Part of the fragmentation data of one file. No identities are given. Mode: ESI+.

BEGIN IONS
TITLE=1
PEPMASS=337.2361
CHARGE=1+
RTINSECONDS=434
117.0672 12
129.0670 8
145.0674 12
245.2341 9
255.2074 8
337.2337 25
337.2366 100
337.2395 80
END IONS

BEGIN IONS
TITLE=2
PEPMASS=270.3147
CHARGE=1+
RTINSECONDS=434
269.2550 2
270.0335 1
270.3166 36
270.3192 100
270.3218 49
END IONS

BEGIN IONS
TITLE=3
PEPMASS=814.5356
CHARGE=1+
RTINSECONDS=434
102.0678 36
102.0694 80
103.0745 41
103.0761 32
103.0777 37
109.0781 44
124.0820 36
124.0838 38
129.0903 33
133.0870 100
133.0888 92
177.1168 32
212.1551 36
804.5136 37
END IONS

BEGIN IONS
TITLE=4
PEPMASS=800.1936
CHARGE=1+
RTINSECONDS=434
103.0777 18
109.0765 14
109.0781 23
113.0651 14
116.0844 13
133.0870 100
133.0888 26
134.0916 17
146.0932 24
147.1053 17
153.1050 17
175.1162 16
391.2636 23
800.1985 20
END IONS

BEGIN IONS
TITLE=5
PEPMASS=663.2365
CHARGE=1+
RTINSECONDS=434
101.0613 30
102.0694 100
103.0761 33
109.0781 39
129.0921 25
131.0892 22
133.0870 76
133.0888 98
133.0907 28
147.1034 24
173.1185 21
177.1147 25
191.1294 20
328.2232 24
END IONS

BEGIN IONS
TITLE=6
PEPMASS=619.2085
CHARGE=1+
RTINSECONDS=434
101.0613 47
102.0678 41
102.0694 50
115.0735 31
124.0820 35
124.0838 38
133.0870 100
133.0888 35
177.1168 36
197.1313 83
219.1469 44
319.2274 38
360.7410 30
374.9977 33
END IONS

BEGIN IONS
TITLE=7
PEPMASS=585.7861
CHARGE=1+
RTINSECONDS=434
102.0678 27
102.0694 57
103.0777 23
133.0870 100
133.0888 77
133.0907 24
147.1073 27
175.1162 26
177.1105 21
191.1294 33
250.1634 30
315.7106 21
333.8932 23
360.2099 27
END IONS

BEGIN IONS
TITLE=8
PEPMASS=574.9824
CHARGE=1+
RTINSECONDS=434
102.0694 63
103.0777 30
131.0910 72
133.0870 100
133.0888 33
146.0970 37
206.1356 31
249.1696 30
290.1916 32
307.8672 34
317.8482 40
323.2094 32
356.7213 31
372.1999 34
END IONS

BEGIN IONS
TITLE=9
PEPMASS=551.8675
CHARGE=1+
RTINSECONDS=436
101.0613 62
102.0678 77
117.0928 56
124.0820 83
124.0838 47
133.0888 95
147.1034 100
160.1112 89
160.1132 60
221.1398 81
275.6953 51
279.1802 65
283.1921 59
314.2130 48
END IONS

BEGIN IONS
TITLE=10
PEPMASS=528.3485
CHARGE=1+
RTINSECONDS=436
129.0921 100
133.0870 62
133.0888 66
134.0898 65
147.1034 69
191.1316 49
253.1541 59
274.1886 41
284.8619 50
286.1891 47
311.2090 43
322.8658 45
345.7401 42
386.9246 42
END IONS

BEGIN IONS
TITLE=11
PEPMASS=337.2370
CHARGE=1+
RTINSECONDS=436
153.0268 10
157.1041 16
321.1530 18
337.2366 50
337.2395 100
END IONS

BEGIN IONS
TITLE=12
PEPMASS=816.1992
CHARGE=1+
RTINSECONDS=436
101.0613 47
102.0694 51
103.0761 51
109.0781 38
131.0747 29
133.0870 100
133.0888 81
147.1034 54
160.1092 29
427.7843 35
597.7195 29
814.5356 29
814.5491 44
816.1961 51
END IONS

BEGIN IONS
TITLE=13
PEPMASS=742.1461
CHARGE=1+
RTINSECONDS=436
102.0694 57
102.0726 55
109.0781 47
124.0838 66
138.0975 100
155.1020 55
161.1186 50
309.2162 60
318.8858 49
355.8951 45
382.7520 50
407.2783 67
455.2783 54
740.5025 49
END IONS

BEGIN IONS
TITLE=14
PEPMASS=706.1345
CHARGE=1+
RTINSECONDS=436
102.0694 80
103.0761 70
109.0781 35
127.0766 27
133.0870 100
133.0888 94
147.1015 28
177.1147 29
190.1214 34
334.2369 37
347.7264 27
370.2300 28
483.0518 29
504.5911 27
END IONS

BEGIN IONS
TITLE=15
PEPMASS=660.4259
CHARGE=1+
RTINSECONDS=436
101.0597 56
102.0662 45
102.0678 69
102.0710 54
103.0777 45
124.0820 40
133.0870 67
133.0888 100
133.0907 48
147.1034 70
357.9969 41
382.9994 40
589.3805 40
650.8044 42
END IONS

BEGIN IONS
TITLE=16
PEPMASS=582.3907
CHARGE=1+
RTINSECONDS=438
102.0694 50
103.0761 43
103.0793 44
109.0781 100
116.0861 48
144.0793 48
162.9713 43
175.1162 50
289.8471 43
314.8885 49
323.8917 45
335.7235 42
349.2072 48
352.8964 45
END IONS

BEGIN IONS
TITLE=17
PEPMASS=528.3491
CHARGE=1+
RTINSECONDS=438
103.0777 41
109.0765 37
124.0855 37
133.0870 100
133.0888 86
147.1034 28
173.1061 28
177.1147 39
191.1294 33
235.1565 29
320.1965 26
323.9684 27
329.2059 32
346.2281 27
END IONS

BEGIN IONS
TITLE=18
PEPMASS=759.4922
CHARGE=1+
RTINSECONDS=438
102.0678 39
102.0694 45
102.0710 21
103.0761 19
103.0777 17
109.0765 31
124.0820 26
129.0921 24
129.0939 19
131.0892 18
133.0870 78
133.0888 100
133.0907 48
177.1147 39
END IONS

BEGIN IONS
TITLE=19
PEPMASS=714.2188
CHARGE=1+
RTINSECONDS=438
101.0597 46
101.0613 33
102.0678 46
102.0694 91
103.0761 30
103.0777 86
109.0781 38
117.0928 32
131.0711 36
131.0910 34
133.0852 41
133.0870 100
133.0888 54
394.2608 31
END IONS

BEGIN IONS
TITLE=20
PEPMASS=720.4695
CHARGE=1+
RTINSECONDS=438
101.0597 17
102.0678 26
102.0694 31
109.0765 36
124.0820 22
124.0838 19
129.0921 16
133.0852 27
133.0870 41
133.0888 100
133.0907 25
718.2296 20
718.7167 33
718.9625 44
END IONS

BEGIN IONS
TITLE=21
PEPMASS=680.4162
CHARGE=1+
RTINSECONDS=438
133.0907 55
210.1046 62
309.7054 69
360.2519 54
401.0231 100
485.8239 59
548.7013 58
586.7287 60
592.7344 65
627.3553 57
665.1211 55
670.8881 71
676.1088 55
676.4539 60
END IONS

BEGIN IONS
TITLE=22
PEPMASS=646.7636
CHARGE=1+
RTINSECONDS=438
102.0678 40
102.0694 69
102.0710 46
103.0761 48
109.0765 41
124.0803 28
124.0820 34
124.0838 36
131.0910 31
133.0870 100
133.0888 97
177.1147 54
367.9197 31
387.0055 31
END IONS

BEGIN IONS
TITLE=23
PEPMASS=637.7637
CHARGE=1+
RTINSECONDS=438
101.0597 42
102.0694 100
102.0710 55
109.0765 72
124.0820 61
133.0870 45
133.0888 62
133.0907 54
147.1034 62
221.1398 45
374.7591 35
388.2686 34
637.7683 45
637.7723 47
END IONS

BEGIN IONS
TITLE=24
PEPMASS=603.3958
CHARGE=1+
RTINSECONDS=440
102.0678 50
177.1168 100
178.1193 48
188.0917 52
210.1160 50
221.1328 46
256.8079 57
275.8370 50
281.8269 48
352.4216 52
358.0179 74
364.2250 53
435.4337 58
494.8203 46
END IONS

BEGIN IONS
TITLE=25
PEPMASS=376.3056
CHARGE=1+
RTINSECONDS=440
107.0869 46
107.0886 26
107.0902 21
119.0883 23
135.1165 41
151.0996 25
151.1015 42
151.1035 20
191.1818 37
191.1840 100
191.1862 22
193.1863 28
209.1916 23
313.1998 22
END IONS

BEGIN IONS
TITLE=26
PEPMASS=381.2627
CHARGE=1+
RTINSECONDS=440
171.0621 13
171.0662 20
267.1613 8
381.2602 100
381.2633 76
381.2664 36
END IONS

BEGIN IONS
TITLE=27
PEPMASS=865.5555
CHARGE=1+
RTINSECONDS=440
101.0613 22
124.0820 20
133.0834 26
133.0852 20
133.0870 83
133.0888 100
133.0925 19
177.1147 24
188.1394 19
247.1557 18
349.2368 19
396.2495 23
862.9139 20
863.9030 38
END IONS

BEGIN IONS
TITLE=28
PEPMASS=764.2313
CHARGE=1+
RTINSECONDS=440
102.0678 29
102.0694 70
103.0777 23
109.0748 33
109.0781 26
124.0785 32
124.0820 68
131.0910 42
133.0852 34
133.0870 92
133.0888 100
133.0907 37
177.1147 43
391.9329 28
END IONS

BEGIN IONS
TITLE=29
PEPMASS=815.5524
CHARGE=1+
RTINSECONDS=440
101.0597 100
101.0788 60
109.0765 69
124.0820 43
129.0939 62
133.0870 62
133.0888 99
147.1053 58
177.1147 76
177.1168 50
178.1151 52
204.1371 58
330.7129 77
524.6727 45
END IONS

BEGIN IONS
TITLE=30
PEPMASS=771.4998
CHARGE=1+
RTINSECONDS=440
101.0597 92
124.0820 100
133.0870 49
146.0989 58
153.1031 45
175.1350 57
189.0682 51
228.1194 53
367.9106 57
372.7519 54
474.3116 59
485.5209 57
643.9009 47
670.9086 51
END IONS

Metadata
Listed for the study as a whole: Penicillium atramentosum, Vibrio cholerae O1 biovar El Tor
Mass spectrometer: timsTOF fleX
Preparation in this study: LC-TIMS-MS/MS and MALDI-TIMS-qTOF imaging on a timsTOF fleX; samples at 1 mg/mL in methanol.
Study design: Raw timsTOF fleX data were converted to open formats (mzML, imzML) with the TIMSCONVERT workflow to preserve ion mobility data. Samples include extracts from Penicillium atramentosum and Vibrio cholerae, alongside a methanol solvent control.
This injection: method: timsTOF fleX
Dataset: TIMSCONVERT Raw Data LC-TIMS-MS/MS MALDI-TIMS-qTOF-DD MAALDI-TIMS-qTOF-IMS
Accession: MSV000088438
